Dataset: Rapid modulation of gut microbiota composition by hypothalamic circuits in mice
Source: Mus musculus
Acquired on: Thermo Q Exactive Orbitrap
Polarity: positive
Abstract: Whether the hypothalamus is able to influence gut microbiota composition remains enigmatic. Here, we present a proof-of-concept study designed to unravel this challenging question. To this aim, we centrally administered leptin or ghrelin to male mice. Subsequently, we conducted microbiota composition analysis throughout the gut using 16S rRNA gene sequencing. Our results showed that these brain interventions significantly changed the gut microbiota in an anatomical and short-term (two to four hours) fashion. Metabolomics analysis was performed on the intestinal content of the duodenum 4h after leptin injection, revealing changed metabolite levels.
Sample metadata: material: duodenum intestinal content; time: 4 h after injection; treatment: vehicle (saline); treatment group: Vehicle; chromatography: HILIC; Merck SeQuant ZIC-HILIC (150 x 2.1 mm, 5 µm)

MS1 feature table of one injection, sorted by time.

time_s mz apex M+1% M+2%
1735 156.065 3.5e4 - -
1735 350.305 3.3e4 - -
1735 200.164 3.3e4 - -
1735 359.315 3.3e4 - -
1735 228.170 3.2e4 - -
1742 130.159 5.9e5 - -
1742 60.081 4.0e5 - -
1742 83.081 3.5e5 - -
1742 83.039 2.7e5 - -
1742 758.569 1.3e5 50 -
1742 284.294 3.6e4 - -
1745 101.079 1.6e5 - -
1745 280.263 7.7e4 - -
1745 146.060 3.5e4 - -
1745 214.119 3.2e4 - -
1748 114.062 1.2e5 - -
1748 369.351 1.0e5 - -
1751 61.040 7.5e5 - -
1751 79.990 4.4e5 - -
1751 130.050 3.6e5 6 -
1751 83.040 3.5e5 - -
1751 195.113 3.5e4 - -
1754 102.091 1.1e6 - -
1754 84.057 9.8e5 5 -
1754 72.081 8.1e5 - -
1754 113.034 9.5e4 - -
1754 167.056 5.1e4 - -
1754 225.123 3.2e4 - -
1758 263.237 3.3e4 - -
1758 388.305 3.3e4 - -
1761 79.990 3.7e5 - -
1761 83.070 6.9e4 - -
1761 313.273 3.3e4 - -
1764 370.355 3.2e4 - -
1771 60.081 4.0e5 - -
1771 127.032 3.1e4 - -
1777 83.081 2.9e5 - -
1780 132.107 4.1e4 - -
1780 83.046 3.8e4 - -
1783 130.159 6.5e5 - -
1783 88.076 6.3e5 - -
1783 62.060 5.6e5 - -
1783 74.060 2.8e5 - -
1783 103.011 3.2e4 - -
1787 79.990 4.4e5 - -
1790 137.051 4.0e4 - -
1796 114.074 3.3e4 - -
1803 114.070 1.1e5 - -
1806 88.076 5.8e5 - -
1806 62.060 5.7e5 - -
1806 83.081 2.0e5 - -
1806 132.098 3.6e4 - -
1806 154.061 3.4e4 - -
1806 137.051 3.4e4 - -
1809 144.982 2.0e6 - -
1809 165.077 8.6e5 - -
1809 108.068 6.2e5 - -
1809 84.057 5.2e5 - -
1809 74.060 2.8e5 - -
1809 83.040 1.7e5 - -
1809 110.027 3.2e4 - -
1812 60.081 4.3e5 - -
1816 130.050 1.6e5 - -
1819 114.062 1.1e5 - -
1822 116.071 2.1e6 - -
1822 74.096 8.0e5 - -
1822 82.048 7.8e5 - -
1822 130.159 7.5e5 - -
1822 108.068 6.1e5 - -
1822 307.282 3.3e4 - -
1825 60.081 4.5e5 - -
1828 94.053 4.9e5 - -
1832 88.076 5.4e5 - -
1835 130.159 8.3e5 - -
1835 82.053 8.5e4 - -
1838 123.100 4.7e4 - -
1848 108.068 6.2e5 - -
1848 76.039 5.5e5 - -
1848 96.064 4.5e5 - -
1848 79.990 4.2e5 - -
1848 114.070 9.7e4 - -
1854 83.040 1.6e5 - -
1861 132.098 3.5e4 - -
1864 130.159 8.8e5 - -
1867 84.081 1.7e6 - -
1867 83.081 1.8e5 - -
1867 130.050 1.4e5 - -
1867 137.051 3.5e4 - -
1870 96.064 4.6e5 - -
1874 81.065 4.2e4 - -
1877 114.063 8.6e4 - -
1880 114.062 1.1e5 - -
1890 146.980 1.1e6 - -
1890 74.096 8.9e5 - -
1890 104.071 8.5e5 - -
1890 108.068 6.5e5 - -
1890 79.990 4.4e5 - -
1890 60.081 4.4e5 - -
1890 202.130 3.3e4 - -
1906 130.159 1.1e6 - -
1906 64.016 1.0e6 - -
1906 72.081 8.7e5 - -
1906 102.091 5.7e5 - -
1906 84.057 4.8e5 - -
1909 76.039 5.2e5 - -
1912 115.070 6.4e5 - -
1912 60.081 4.4e5 - -
1912 90.094 3.9e4 - -
1925 72.081 9.6e5 - -
1932 96.064 4.0e5 - -
1935 94.053 4.4e5 - -
1935 79.990 3.9e5 - -
1935 114.062 9.3e4 - -
1938 137.051 3.6e4 - -
1951 114.062 9.7e4 - -
1955 82.048 7.2e5 - -
1958 83.081 1.0e5 - -
1958 90.094 4.1e4 - -
1961 108.068 5.9e5 - -
1964 60.081 4.8e5 - -
